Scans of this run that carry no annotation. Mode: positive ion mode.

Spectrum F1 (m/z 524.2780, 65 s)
91.053,3;
104.109,2;
121.064,1;
155.085,4;
184.074,2;
184.084,1;
291.235,7;
309.215,2;
312.996,6;
326.966,38;
328.970,13;
344.979,20;
361.268,7;
363.000,3;
383.245,14;
383.268,5;
386.974,2;
402.967,14;
464.131,9;
464.209,6;
465.247,11;
481.232,19;
515.833,8;
524.275,100

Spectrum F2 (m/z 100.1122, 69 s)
55.057,100;
58.069,2;
83.088,91;
100.114,94

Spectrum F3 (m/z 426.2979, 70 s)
55.062,3;
83.089,8;
88.108,2;
100.113,20;
103.036,8;
119.085,12;
119.093,5;
207.101,5;
251.132,4;
260.098,6;
327.183,17;
327.211,13;
333.094,2;
426.302,100

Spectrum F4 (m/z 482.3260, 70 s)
86.102,3;
104.105,3;
125.003,3;
184.074,33;
207.029,5;
223.054,1;
223.069,4;
266.997,4;
281.049,13;
297.075,2;
312.988,2;
326.995,2;
341.015,4;
345.004,1;
355.053,1;
355.071,9;
386.964,2;
402.959,2;
429.082,8;
464.312,14;
465.111,4;
465.370,2;
480.805,1;
482.324,100

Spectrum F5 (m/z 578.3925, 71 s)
184.073,31;
502.329,5;
520.339,100;
578.394,13

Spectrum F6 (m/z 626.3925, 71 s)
184.073,13;
550.329,6;
568.339,100;
626.387,14

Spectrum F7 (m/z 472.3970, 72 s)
55.056,2;
83.092,5;
100.114,53;
121.096,3;
132.136,2;
133.085,2;
306.113,4;
315.177,8;
338.200,14;
419.344,12;
427.307,8;
472.393,100

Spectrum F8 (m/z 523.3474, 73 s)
86.102,1;
87.100,1;
104.109,1;
125.000,2;
184.072,17;
185.077,8;
186.078,11;
187.081,3;
338.277,1;
503.319,1;
505.338,7;
520.333,1;
521.692,1;
523.347,100

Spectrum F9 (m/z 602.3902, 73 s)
184.073,13;
526.326,5;
544.339,100;
602.390,11

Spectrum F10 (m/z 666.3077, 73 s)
104.108,2;
162.949,1;
296.058,1;
367.201,12;
503.171,2;
503.187,3;
547.217,4;
550.260,14;
606.284,39;
666.307,100

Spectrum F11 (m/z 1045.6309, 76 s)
184.073,4;
502.330,3;
520.339,100;
526.345,3;
544.339,21;
568.339,9;
1045.631,77

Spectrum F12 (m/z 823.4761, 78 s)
104.109,2;
105.111,1;
184.075,1;
503.319,3;
520.351,3;
539.818,2;
542.317,2;
551.310,2;
563.319,5;
563.809,2;
563.826,1;
563.846,1;
568.345,2;
806.803,1;
820.867,2;
823.478,100

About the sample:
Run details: run type: pooled QC
Title: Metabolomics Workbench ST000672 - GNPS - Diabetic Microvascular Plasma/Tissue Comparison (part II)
